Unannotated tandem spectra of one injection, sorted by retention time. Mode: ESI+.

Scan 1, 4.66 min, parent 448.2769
#m/z;Rel. Int.
429.2939;150
413.3108;129
411.2893;262
402.2467;311
388.2323;247
315.2335;187
297.2246;122
271.2035;112
203.1826;141
199.1445;229
192.0309;181
191.1037;163
187.1476;238
186.0592;130
177.0898;138
175.1459;131
175.1107;133
173.1326;223
161.1303;116
159.1183;332
157.1059;147
149.1318;161
146.0260;117
145.1007;200
143.0871;342
137.0623;247
133.1010;121
132.0121;999
131.0847;286
131.0165;128
121.1009;143
119.0814;119
117.0681;144
109.1045;140
105.0690;236
86.0033;123

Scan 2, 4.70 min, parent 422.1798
#m/z;Rel. Int.
345.1844;34
344.1775;135
343.1676;35
342.1629;87
328.1462;39
300.1153;41
285.1584;63
284.1570;279
282.1438;41
271.1441;209
270.1413;999
257.1322;44
256.1240;85
243.1176;25
242.1089;58
241.0995;26
201.0835;27

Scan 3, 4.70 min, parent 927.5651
#m/z;Rel. Int.
813.3975;139
812.3848;112
728.3872;161
723.3390;150
683.4078;165
671.3112;140
652.3055;123
585.2975;138
584.2904;340
583.2896;695
566.2756;140
499.2964;129
485.2292;182
484.2212;930
456.2243;363
435.2827;140
424.2590;117
398.2033;129
372.1399;156
371.1395;999
359.2312;120
344.1447;112
343.1401;281
316.1433;145
300.1531;127
298.1394;126
274.0856;327
260.1580;159
242.1534;121
240.1389;118
228.1374;121
211.1401;119
203.1400;265
187.1074;789
171.1080;208
143.1191;198

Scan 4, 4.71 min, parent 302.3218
#m/z;Rel. Int.
285.2989;419
284.3033;999
185.1087;405
175.0736;327
159.1200;468
106.0853;587
102.0929;457
93.0713;290

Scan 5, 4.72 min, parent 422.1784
#m/z;Rel. Int.
345.1789;28
344.1779;93
343.1662;32
342.1621;84
328.1459;35
285.1586;50
284.1559;255
282.1385;37
272.1452;21
271.1446;189
270.1406;999
257.1300;35
256.1246;92
255.1182;23
243.1137;28
242.1093;77
241.1030;21
201.0831;55

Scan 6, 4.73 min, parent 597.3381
#m/z;Rel. Int.
339.2776;36
338.2763;234
337.2747;999
335.0729;41
263.2372;82
261.0389;51
245.2249;43
173.0216;73
155.0095;106
149.1317;37
147.1153;29
124.1212;23
121.0986;24
119.0853;32
109.0987;27
109.0275;28
107.0852;23
98.9811;70
93.0694;29

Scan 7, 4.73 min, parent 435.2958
#m/z;Rel. Int.
433.2556;764
387.1561;172
377.2662;271
376.2558;199
375.2520;999
357.2416;280
333.2370;381
331.2323;365
321.1817;258
320.1586;177
319.2765;282
295.1489;314
271.2158;190
255.2108;233
253.1962;246
217.1939;363
206.1066;240
184.9920;262
175.1481;271
163.1117;186
147.0448;831
135.1187;450
133.0961;293
130.0764;186
123.1138;195
121.1012;260
121.0653;186
107.0864;177
102.0893;179
95.0881;186

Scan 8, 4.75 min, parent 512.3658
#m/z;Rel. Int.
509.3310;39
495.3001;49
492.2953;39
491.2961;40
329.2682;47
269.1145;37
258.1700;39
256.0693;37
247.0928;38
236.0887;40
224.1537;37
205.1241;73
205.0852;40
195.0846;38
191.1811;39
191.1044;95
185.1273;95
185.0748;51
184.0742;999
177.0880;62
175.1539;40
175.1111;57
163.1451;48
162.1134;44
161.1276;44
157.0764;37
151.0739;119
144.0824;277
137.1002;40
126.0202;52
125.0014;38
123.1172;45
109.1044;37
107.0852;54
104.1068;167
86.0976;100

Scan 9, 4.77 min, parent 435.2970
#m/z;Rel. Int.
433.2504;108
392.3275;51
389.0907;50
377.2447;71
376.2577;111
375.2518;465
358.2472;73
357.2384;635
344.2854;38
337.1638;44
335.2564;72
334.2416;246
334.1711;52
333.2400;999
318.2855;45
310.1564;43
309.1706;115
309.1241;44
301.2557;41
296.1561;133
295.1520;514
273.2355;39
252.1329;41
249.1734;65
215.1864;47
187.1488;54
187.1058;40
186.1386;40
159.1205;60
147.0407;39
137.0555;39
135.1136;49
133.1021;45
123.0810;39
121.1037;38
91.0569;67

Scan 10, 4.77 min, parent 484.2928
#m/z;Rel. Int.
437.2639;84
429.2114;79
409.2095;59
381.3238;67
349.1960;96
342.1743;52
324.2913;71
315.0494;51
312.2543;114
300.2604;83
299.2604;999
278.2833;70
273.1349;51
247.1226;65
243.2386;64
225.2204;85
225.0386;54
184.0736;92
175.1495;56
173.0150;75
155.0100;224
149.0950;119
135.1153;59
133.0270;49
123.0889;67
115.0529;60
114.0545;55
109.0975;77
98.9856;101
95.0853;65
83.0867;76

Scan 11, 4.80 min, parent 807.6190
#m/z;Rel. Int.
434.2965;36
433.2923;129
417.2883;44
416.2854;278
415.2821;999
358.2834;21
357.2791;73

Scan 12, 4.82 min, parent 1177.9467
#m/z;Rel. Int.
786.5930;40
785.5895;78
376.2930;40
375.2894;150
359.2854;31
358.2818;253
357.2787;999
339.2684;58

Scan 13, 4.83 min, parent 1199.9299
#m/z;Rel. Int.
808.5760;46
807.5714;99
434.2956;32
433.2923;126
417.2888;31
416.2860;249
415.2818;999

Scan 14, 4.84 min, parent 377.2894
#m/z;Rel. Int.
358.2873;348
357.2789;999
321.2583;145
275.1968;236
261.1850;148
248.1721;174
247.1702;225
221.1541;154
215.1804;438
201.1653;268
195.1405;199
189.1650;320
187.1467;259
177.1251;189
175.1491;462
173.1335;274
167.1059;169
163.1484;191
161.1320;661
159.1160;287
157.1020;137
149.1325;451
147.1160;508
145.1000;349
136.1166;154
135.1163;321
133.1020;405
123.1171;177
122.1050;136
121.0987;361
119.0868;230
109.1015;359
107.0847;531
105.0673;186
93.0695;243
91.0557;221

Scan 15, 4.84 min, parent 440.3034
#m/z;Rel. Int.
376.2227;22
353.2040;34
300.2587;58
299.2584;348
268.2612;104
229.0495;40
205.1262;25
201.1626;51
191.1059;21
189.1261;21
187.1486;37
177.1638;24
173.0187;63
159.1165;23
157.0156;24
156.0107;32
155.0106;999
151.0757;36
149.1313;40
149.0972;46
147.1177;35
122.1040;25
111.1203;24
107.0832;25
98.9830;468
97.1035;31
95.0866;42

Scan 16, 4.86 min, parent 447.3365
#m/z;Rel. Int.
430.3023;253
429.2975;697
412.2911;273
411.2906;852
333.2427;208
316.2345;302
315.2323;999
298.2260;106
297.2207;585
279.2107;245
255.2123;115
241.1943;132
239.1782;170
229.1578;113
223.1489;117
215.1427;156
211.1472;158
203.1428;115
199.1485;176
191.1443;108
187.1483;441
185.1329;240
175.1116;142
173.1326;457
171.1173;105
163.1098;154
161.1319;101
159.1172;198
157.1006;125
147.1161;132
145.1003;230
135.1161;145
133.1007;299
121.1013;118
119.0856;127
105.0693;104

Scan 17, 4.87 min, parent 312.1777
#m/z;Rel. Int.
228.0726;78
227.0706;349
200.0775;32
199.0759;259
198.0640;53
197.0595;362
187.0775;20
170.0656;168
169.0651;999
164.1079;25
161.0593;47
159.0392;20
142.0733;59
141.0696;797
138.0908;28
135.0460;26
131.0477;100
115.0530;44
112.0745;30
103.0553;72

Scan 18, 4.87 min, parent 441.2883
#m/z;Rel. Int.
379.2763;24
300.2603;252
299.2585;999
269.2648;61
268.2642;176
243.2345;23
229.0487;23
225.2200;32
216.0647;39
187.1497;24
173.0228;34
165.0911;32
161.1357;32
159.1174;26
156.0144;62
155.0103;745
149.1320;27
149.0945;54
123.1129;25
109.1008;47
105.0689;21
98.9844;272
95.0856;65

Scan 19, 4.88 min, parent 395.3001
#m/z;Rel. Int.
393.2557;999
379.3172;355
373.2276;583
355.2192;308
317.2112;402
293.9374;265
254.1902;268
247.0870;261
235.1470;261
217.1196;258
189.1639;489
175.1007;322
175.0212;345
167.0328;278
159.1167;500
157.0514;385
135.1174;295
121.0614;396
119.0876;426
85.0303;399

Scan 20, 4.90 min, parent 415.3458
#m/z;Rel. Int.
398.3111;312
397.3090;999
315.2348;122
303.2346;82
289.2173;90
287.2032;73
255.2114;295
254.1988;93
241.1958;116
239.1824;156
237.1885;66
235.1694;62
227.1779;190
215.1789;114
214.1665;65
213.1645;240
201.1642;75
199.1478;266
195.1378;64
187.1458;99
185.1313;171
173.1330;149
171.1159;150
161.1325;130
159.1167;269
157.1013;98
149.1332;77
147.1176;154
145.1015;329
133.1012;131
131.0833;116
121.1017;84
119.0835;167
107.0842;90
105.0710;216
95.0848;62

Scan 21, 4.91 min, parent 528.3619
#m/z;Rel. Int.
493.3203;212
492.3124;611
340.2699;136
339.2690;579
330.1721;123
321.2580;350
297.2626;124
257.1899;115
239.1800;125
236.0920;999
231.1768;132
229.1590;136
218.0815;118
215.1795;175
213.1640;134
211.1478;163
208.0612;111
201.1644;486
199.1522;163
191.1450;141
189.1633;308
187.1506;157
185.1327;138
177.1274;401
175.1472;231
163.1095;107
161.1317;277
159.1166;140
154.0491;226
149.1315;226
147.1167;250
136.0398;135
135.1174;120
133.1005;301
109.1015;104
107.0855;114

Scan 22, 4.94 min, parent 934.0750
#m/z;Rel. Int.
849.3871;71
826.4252;142
737.3614;164
685.3401;71
684.3382;110
683.4222;91
598.3147;114
597.3112;378
582.3652;74
499.2830;99
486.2170;106
485.2276;269
484.2976;82
484.2217;716
457.2407;130
456.2225;203
435.2665;75
424.2614;75
412.2589;86
384.2257;72
372.1414;141
371.1381;885
359.2257;100
343.1345;106
341.2156;141
316.1514;74
274.0869;205
260.1589;219
242.1873;112
211.1463;109
200.1028;77
187.1074;999
183.1516;84
181.0977;79
171.1155;172
129.1014;154

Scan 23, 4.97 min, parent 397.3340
#m/z;Rel. Int.
395.2766;173
339.2165;170
303.2343;328
289.2115;257
287.1965;191
255.2117;465
254.2041;260
241.1974;178
241.0230;216
227.1790;218
223.1791;186
215.1746;417
214.1633;177
213.1627;920
199.1474;360
195.1397;172
185.1336;416
175.1483;222
174.1305;200
173.1342;775
171.1121;253
161.1337;341
159.1196;470
157.1008;275
147.1166;999
145.1004;937
135.1161;221
133.1021;535
131.0840;402
121.1012;274
119.0845;365
109.1014;272
105.0701;580
97.1001;174
95.0869;541
93.0711;366

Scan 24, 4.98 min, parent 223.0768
#m/z;Rel. Int.
213.0124;136
211.0070;190
209.0115;699
207.0324;768
192.9975;142
191.0008;999
178.9623;197
171.0093;145
169.9910;110
161.1094;117
155.0187;150
149.0179;136

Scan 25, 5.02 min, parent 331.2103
#m/z;Rel. Int.
313.1801;40
286.1895;100
285.1862;499
271.1700;47
271.1346;33
268.1784;74
267.1750;369
261.1128;38
245.1539;63
244.1438;42
243.1385;241
242.1310;57
229.1231;180
226.1318;48
225.1280;287
217.1221;103
216.1107;161
215.1074;999
211.1128;64
205.1218;102
203.1075;103
201.0909;50
200.0831;62
199.1115;40
197.1338;45
197.0964;233
191.1071;247
187.0756;73
185.0967;46
183.0811;67
175.0760;44
173.0600;195
169.1024;53
165.0916;62
157.0643;47
149.0600;63

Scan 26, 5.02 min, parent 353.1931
#m/z;Rel. Int.
309.1834;74
308.1725;97
307.1656;999
267.0619;44
262.2206;66
261.2215;133
206.9645;53
188.1535;48
187.1448;49
185.1331;49
175.1470;44
173.1286;66
161.1314;53
159.1162;94
149.1327;143
147.1185;54
145.1001;100
135.1159;225
131.0894;69
123.1158;45
121.0984;109
119.0850;121
117.0701;92
112.0750;44
111.0794;39
109.0985;69
107.0842;80
105.0702;185
97.1004;49
97.0630;95
96.0883;43
95.0846;138
93.0657;125
91.0560;99
81.0727;47
79.0538;71

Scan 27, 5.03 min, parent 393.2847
#m/z;Rel. Int.
377.1619;44
371.1863;96
359.1559;22
354.1781;213
353.1735;999
331.1916;26
309.1797;40
308.1698;62
307.1670;408
303.2006;20
287.1297;23
286.1868;49
285.1842;121
268.1801;42
267.1770;111
252.0916;25
243.1398;52
230.1241;21
225.1281;59
217.1196;25
215.1060;89
197.1378;23
197.0978;20
191.1116;28
173.0608;36
133.1011;24

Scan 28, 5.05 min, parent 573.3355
#m/z;Rel. Int.
314.2771;225
313.2740;999
261.0364;35
239.2388;42
173.0217;30
155.0107;137
109.1010;22
98.9835;37

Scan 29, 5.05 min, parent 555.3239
#m/z;Rel. Int.
552.3226;23
317.0634;53
314.2759;94
313.2736;405
240.2423;34
239.2374;68
184.0778;33
156.0129;49
155.0102;999
123.1125;29
109.1019;37
109.0310;28
98.9844;180
97.0965;25
95.0829;28

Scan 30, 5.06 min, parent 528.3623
#m/z;Rel. Int.
493.3139;362
492.3110;999
382.2019;73
340.2727;145
339.2685;549
330.1700;60
322.2628;61
321.2574;256
297.2583;90
295.2430;87
243.2105;69
243.1752;74
236.0921;361
231.1755;87
229.1952;91
229.1597;167
225.1633;76
218.0811;80
215.1798;254
213.1633;70
211.1486;117
203.1444;68
201.1639;143
189.1632;56
187.1484;71
177.1279;75
175.1485;86
161.1315;120
159.1168;71
154.0500;108
149.1330;98
147.1162;91
136.0388;64
135.1161;102
133.1010;77
107.0852;62

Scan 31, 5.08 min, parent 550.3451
#m/z;Rel. Int.
548.2661;150
534.3046;86
533.3065;303
532.3018;999
530.2584;50
529.8010;21
522.2894;36
514.2890;56
505.2719;24
494.3183;23
494.0109;24
493.3085;72
492.3185;111
417.2586;26
397.2702;24
382.2079;20
339.2695;86
255.2056;21
250.1123;27
236.0876;40
218.0868;23
215.1754;28
211.1451;26
184.0739;27
176.0332;20
175.1441;26
161.1316;24
147.1177;30

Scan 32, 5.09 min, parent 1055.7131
#m/z;Rel. Int.
529.3347;83
528.3312;240
511.3239;95
510.3222;323
494.3174;57
493.3145;312
492.3113;999
340.2728;21
339.2686;91

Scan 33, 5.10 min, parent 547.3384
#m/z;Rel. Int.
532.3030;92
492.3103;40
339.2686;20
186.0780;22
185.0761;101
184.0733;999
125.0005;42

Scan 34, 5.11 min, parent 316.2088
#m/z;Rel. Int.
231.0980;24
225.0415;24
221.2191;20
215.1072;20
213.0907;71
201.0919;23
194.1536;30
189.0900;27
187.0748;85
185.0598;22
183.0846;22
173.0906;20
168.1418;31
159.0794;49
157.0630;22
154.1230;41
149.0575;62
143.0843;24
136.0460;135
135.0441;999
112.0739;110
97.0655;24
93.0703;29

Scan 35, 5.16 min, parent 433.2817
#m/z;Rel. Int.
431.3203;161
431.2432;999
405.2906;157
375.2479;501
373.2426;480
355.2228;163
341.2941;178
331.2307;503
329.2045;620
321.2672;180
255.2123;295
187.1527;208
178.0969;161
177.0943;226
175.1411;307
175.1171;176
173.1380;256
165.0941;266
159.1180;367
157.1057;172
133.0975;184
130.0814;202
119.0824;260
111.0463;165
107.0835;202
99.0793;161

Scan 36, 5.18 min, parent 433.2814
#m/z;Rel. Int.
431.2415;999
375.2433;133
373.2378;147
371.2262;60
355.2177;140
349.2187;65
343.1976;74
338.0532;68
331.2244;472
331.1609;62
330.2091;75
329.2079;227
265.1508;72
256.2122;84
255.2123;111
229.1973;90
213.9710;71
191.1044;61
173.1276;100
173.0806;65
161.1351;115
149.1310;61
130.0883;114
119.0797;69
109.1067;68
107.0847;113
105.0681;109
85.0291;85

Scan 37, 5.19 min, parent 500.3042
#m/z;Rel. Int.
498.3530;87
497.3562;95
458.2398;181
457.2307;999
377.2634;198
362.2777;120
361.2739;876
338.2757;89
337.2718;443
335.2562;138
331.2772;87
330.2805;256
287.2391;164
269.2208;104
244.1750;105
216.0639;131
203.1811;190
201.1620;105
199.1474;117
195.0047;177
189.1625;185
175.1441;142
161.0976;88
158.1017;85
155.0117;99
143.0848;134
133.1008;284
131.0861;239
129.0585;86
121.1002;227
120.9610;89
119.0869;270
109.1031;91
105.0714;181
98.9828;113
91.0571;111

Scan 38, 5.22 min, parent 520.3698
#m/z;Rel. Int.
502.3287;36
337.2744;25
258.1107;24
185.0767;57
184.0734;999
124.9991;52
104.1064;146

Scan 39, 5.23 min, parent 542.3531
#m/z;Rel. Int.
502.3315;28
485.2549;39
484.2518;262
483.2480;999
473.1992;23
439.2220;24
338.2771;39
337.2750;137
337.2075;23
184.0738;92
146.9818;196
104.1061;309

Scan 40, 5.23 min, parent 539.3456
#m/z;Rel. Int.
503.3323;25
502.3286;84
484.2515;65
483.2486;999
473.1965;86
439.2218;24
337.2741;168
337.2040;76
240.1000;35
184.0737;54
146.9816;174
104.1064;387
86.0955;25

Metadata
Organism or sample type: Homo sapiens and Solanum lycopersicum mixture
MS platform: maXis
Preparation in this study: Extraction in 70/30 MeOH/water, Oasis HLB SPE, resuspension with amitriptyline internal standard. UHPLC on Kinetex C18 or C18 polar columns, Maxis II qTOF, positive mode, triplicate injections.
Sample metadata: serum percent: 25; extract: 70/30 methanol/water, SPE Oasis HLB; material: mixture of human serum (NIST SRM 1950), human fecal extracts and tomato seedling extract
Study: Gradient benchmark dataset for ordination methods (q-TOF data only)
